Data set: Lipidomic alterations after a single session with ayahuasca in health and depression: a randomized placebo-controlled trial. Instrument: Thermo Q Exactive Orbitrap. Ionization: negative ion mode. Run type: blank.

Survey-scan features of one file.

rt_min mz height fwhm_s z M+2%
6.82 286.9509 1.1e5 17 - -
6.82 178.0955 1.0e5 69 - -
6.82 213.0158 7.9e4 5 - -
6.83 428.9151 9.8e4 6 - -
6.83 415.2333 9.1e4 20 - -
6.83 189.0074 8.3e4 24 - -
6.85 141.0115 2.9e5 22 - -
6.85 216.9192 1.4e5 6 - -
6.85 355.0105 1.1e5 25 - -
6.86 242.1761 2.7e5 12 - -
6.86 146.9718 1.8e5 20 - -
6.86 423.3843 1.1e5 76 - -
6.86 125.9000 8.8e4 4 - -
6.86 457.9981 8.2e4 9 - -
6.87 140.9733 1.2e5 6 - -
6.87 255.9606 9.3e4 45 - -
6.87 117.0558 8.9e4 18 - -
6.87 194.9281 8.2e4 7 - -
6.88 217.0175 1.2e5 17 - -
6.88 153.0387 8.2e4 12 - -
6.89 301.1656 1.2e5 8 - -
6.89 125.9001 1.2e5 6 - -
6.89 209.0043 1.1e5 109 - -
6.91 280.2363 8.9e4 12 - -
6.92 251.1482 9.1e4 15 - -
6.92 139.0071 8.6e4 10 - -
6.92 167.0714 7.9e4 9 - -
6.93 285.2072 8.5e4 19 - -
6.93 334.9932 8.2e4 16 - -
6.94 217.0883 1.3e5 25 - -
6.95 216.9886 1.3e5 11 - -
6.95 259.1554 9.3e4 9 - -
6.97 175.0975 8.8e4 25 - -
6.98 451.8754 8.4e4 10 - -
6.98 274.9624 8.0e4 17 - -
6.99 157.9942 9.6e4 28 - -
7.00 141.0116 3.1e5 16 - -
7.00 361.0119 9.4e4 39 - -
7.00 182.9885 8.1e4 17 - -
7.01 217.0171 1.3e5 9 - -
7.01 241.1808 9.7e4 37 - -
7.01 358.9514 9.1e4 7 - -
7.01 336.9519 8.6e4 28 - -
7.03 555.3028 1.0e5 7 - -
7.04 408.8697 1.1e5 21 - -
7.04 117.9192 9.0e4 5 - -
7.05 216.9882 1.4e5 12 - -
7.05 336.8939 1.3e5 52 - -
7.05 149.0607 1.0e5 25 - -
7.05 227.1291 9.3e4 12 - -
7.05 457.9986 9.1e4 5 - -
7.06 424.8564 1.3e5 25 - -
7.06 365.8887 1.2e5 67 - -
7.06 239.0959 1.0e5 14 - -
7.06 508.3565 9.4e4 7 - -
7.06 257.1030 9.3e4 20 - -
7.06 123.0565 9.1e4 11 - -
7.06 229.1079 9.0e4 11 - -
7.08 141.0115 3.0e5 14 - -
7.08 130.9922 2.5e5 116 - -
7.08 215.1652 9.2e4 5 - -
7.08 274.9621 8.1e4 9 - -
7.09 282.2522 1.2e5 17 - -
7.09 163.0401 1.0e5 28 - -
7.09 313.1653 8.8e4 18 - -
7.09 375.1663 8.1e4 6 - -
7.10 344.9989 1.1e5 56 - -
7.10 241.1445 1.1e5 27 - -
7.10 234.9287 9.4e4 26 - -
7.10 176.9810 8.3e4 20 - -
7.10 213.0768 8.2e4 11 - -
7.11 393.2778 3.2e5 8 1 38
7.11 280.2363 9.8e4 16 - -
7.11 391.3057 8.9e4 5 - -
7.11 522.2386 8.7e4 25 - -
7.11 435.8612 8.3e4 6 - -
7.12 403.3068 1.3e5 5 - -
7.12 448.8464 9.6e4 8 - -
7.12 139.0070 9.5e4 8 - -
7.12 188.9718 8.0e4 29 - -
7.14 141.0628 1.3e5 15 - -
7.14 329.1605 1.1e5 30 - -
7.14 410.1625 9.2e4 13 - -
7.14 318.0368 8.8e4 9 - -
7.15 217.0140 3.4e5 14 - -
7.15 146.9721 1.9e5 28 - -
7.15 141.0614 1.7e5 48 - -
7.15 136.8630 1.0e5 27 - -
7.15 187.1340 1.0e5 7 - -
7.16 186.1581 8.1e4 12 - -
7.17 146.9598 2.0e5 42 - -
7.17 352.9489 9.1e4 19 - -
7.17 345.1554 8.9e4 21 - -
7.17 111.0201 8.7e4 82 - -
7.17 249.1496 8.2e4 12 - -
7.17 301.1655 8.2e4 7 - -
7.17 313.2384 8.2e4 7 - -
7.17 131.0615 8.0e4 12 - -
7.17 406.9362 7.9e4 4 - -
7.18 141.0116 3.3e5 14 - -
